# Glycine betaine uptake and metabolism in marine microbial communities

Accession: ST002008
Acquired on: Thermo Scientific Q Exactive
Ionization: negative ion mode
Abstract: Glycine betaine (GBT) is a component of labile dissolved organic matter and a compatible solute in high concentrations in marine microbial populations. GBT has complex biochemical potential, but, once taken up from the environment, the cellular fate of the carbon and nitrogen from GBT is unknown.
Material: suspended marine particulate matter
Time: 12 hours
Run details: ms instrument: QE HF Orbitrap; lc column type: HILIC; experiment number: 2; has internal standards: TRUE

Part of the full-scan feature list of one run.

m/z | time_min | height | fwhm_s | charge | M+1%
60.8694 | 7.02 | 4.9e5 | 11 | - | -
114.0184 | 7.03 | 2.5e5 | 29 | - | -
115.0389 | 7.03 | 1.2e5 | 21 | - | -
61.0172 | 7.05 | 6.8e5 | 10 | - | -
60.8695 | 7.06 | 5.8e5 | 9 | - | -
213.0727 | 7.06 | 1.6e5 | 12 | - | -
101.0232 | 7.06 | 1.1e5 | 9 | - | -
299.6851 | 7.11 | 4.2e5 | 26 | - | -
90.9701 | 7.11 | 1.3e5 | 21 | - | -
60.9674 | 7.13 | 2.4e5 | 11 | - | -
61.0039 | 7.14 | 4.7e5 | 14 | - | -
128.0342 | 7.14 | 3.4e5 | 28 | - | -
120.0555 | 7.16 | 6.8e5 | 5 | - | -
105.0446 | 7.16 | 6.5e5 | 6 | - | -
145.0510 | 7.16 | 5.9e5 | 5 | - | -
130.0400 | 7.16 | 5.0e5 | 6 | - | -
171.0668 | 7.16 | 4.4e5 | 5 | - | -
224.7624 | 7.16 | 2.6e5 | 62 | - | -
227.9251 | 7.16 | 2.2e5 | 48 | - | -
220.7665 | 7.16 | 1.5e5 | 41 | - | -
158.8441 | 7.18 | 2.8e5 | 35 | - | -
219.8973 | 7.18 | 1.6e5 | 28 | - | -
60.9829 | 7.19 | 8.7e5 | 8 | - | -
184.8222 | 7.19 | 6.7e5 | 51 | - | -
179.8434 | 7.19 | 3.6e5 | 36 | - | -
162.8400 | 7.23 | 2.4e5 | 19 | - | -
114.0185 | 7.23 | 1.2e5 | 12 | - | -
78.9119 | 7.24 | 2.8e5 | 20 | - | -
180.8262 | 7.26 | 7.8e5 | 50 | - | -
60.8694 | 7.26 | 6.9e5 | 10 | - | -
129.0910 | 7.26 | 1.7e5 | 29 | - | -
264.7365 | 7.27 | 6.5e5 | 32 | - | -
60.9474 | 7.27 | 4.2e5 | 95 | - | -
181.8414 | 7.27 | 3.6e5 | 18 | - | -
60.9738 | 7.27 | 1.5e5 | 16 | - | -
61.0026 | 7.29 | 3.1e5 | 8 | - | -
61.0358 | 7.29 | 3.0e5 | 39 | - | -
80.0104 | 7.29 | 1.2e5 | 10 | - | -
61.0009 | 7.31 | 1.1e6 | 15 | - | -
102.0548 | 7.31 | 1.3e5 | 11 | - | -
392.8192 | 7.32 | 3.5e5 | 36 | - | -
390.8215 | 7.32 | 2.1e5 | 41 | - | -
223.8932 | 7.32 | 1.6e5 | 27 | - | -
111.0555 | 7.32 | 1.2e5 | 6 | - | -
60.8695 | 7.34 | 7.8e5 | 6 | - | -
61.0270 | 7.34 | 3.7e5 | 28 | - | -
88.0028 | 7.34 | 1.6e5 | 26 | - | -
96.9589 | 7.34 | 1.2e5 | 8 | - | -
221.8953 | 7.35 | 2.7e5 | 23 | - | -
260.7406 | 7.35 | 2.6e5 | 27 | - | -
266.7344 | 7.37 | 2.8e5 | 23 | - | -
262.7384 | 7.38 | 6.5e5 | 28 | - | -
63.9994 | 7.38 | 1.6e5 | 28 | - | -
132.0556 | 7.40 | 1.1e6 | 5 | - | -
91.0289 | 7.40 | 7.0e5 | 4 | - | -
120.0555 | 7.40 | 5.4e5 | 4 | - | -
160.8421 | 7.40 | 4.7e5 | 29 | - | -
366.6474 | 7.40 | 1.0e5 | 9 | - | -
210.0589 | 7.41 | 2.1e5 | 21 | - | -
60.9570 | 7.45 | 2.7e5 | 14 | - | -
222.7644 | 7.46 | 4.2e5 | 10 | - | -
169.8488 | 7.46 | 3.3e5 | 41 | - | -
61.0359 | 7.48 | 3.3e5 | 56 | - | -
61.0168 | 7.49 | 8.6e5 | 11 | - | -
61.1145 | 7.49 | 8.5e5 | 17 | - | -
60.8695 | 7.49 | 7.7e5 | 6 | - | -
91.0289 | 7.52 | 1.1e6 | 4 | - | -
82.0398 | 7.52 | 1.1e6 | 5 | - | -
136.0505 | 7.52 | 1.0e6 | 4 | - | -
163.0616 | 7.52 | 8.1e5 | 6 | - | -
148.0506 | 7.52 | 8.0e5 | 7 | - | -
134.0349 | 7.52 | 7.7e5 | 5 | - | -
120.0555 | 7.52 | 7.2e5 | 4 | - | -
92.0242 | 7.52 | 7.0e5 | 5 | - | -
150.0663 | 7.52 | 6.6e5 | 7 | - | -
118.0399 | 7.52 | 6.4e5 | 7 | - | -
157.0510 | 7.52 | 5.6e5 | 4 | - | -
105.0446 | 7.52 | 5.4e5 | 7 | - | -
123.0552 | 7.52 | 4.8e5 | 4 | - | -
95.0239 | 7.52 | 4.6e5 | 6 | - | -
68.0130 | 7.52 | 4.4e5 | 13 | - | -
65.0133 | 7.52 | 4.4e5 | 8 | - | -
130.0400 | 7.52 | 3.5e5 | 9 | - | -
111.0552 | 7.52 | 2.5e5 | 22 | - | -
99.0188 | 7.52 | 2.0e5 | 16 | - | -
193.0500 | 7.52 | 1.4e5 | 26 | - | -
61.0270 | 7.54 | 4.1e5 | 19 | - | -
176.8489 | 7.55 | 1.5e5 | 40 | - | -
215.0737 | 7.57 | 2.0e5 | 62 | - | -
132.0556 | 7.60 | 9.4e5 | 5 | - | -
305.6792 | 7.60 | 8.4e5 | 62 | - | -
145.0509 | 7.60 | 6.9e5 | 4 | - | -
186.0778 | 7.60 | 3.2e5 | 8 | - | -
61.0030 | 7.60 | 3.1e5 | 13 | - | -
60.9671 | 7.62 | 5.5e5 | 6 | - | -
356.8758 | 7.62 | 1.6e5 | 27 | - | -
213.0728 | 7.63 | 1.9e5 | 16 | - | -
358.8736 | 7.65 | 1.8e5 | 25 | - | -
218.8956 | 7.66 | 2.1e5 | 43 | - | -
178.8473 | 7.66 | 1.4e5 | 17 | - | -
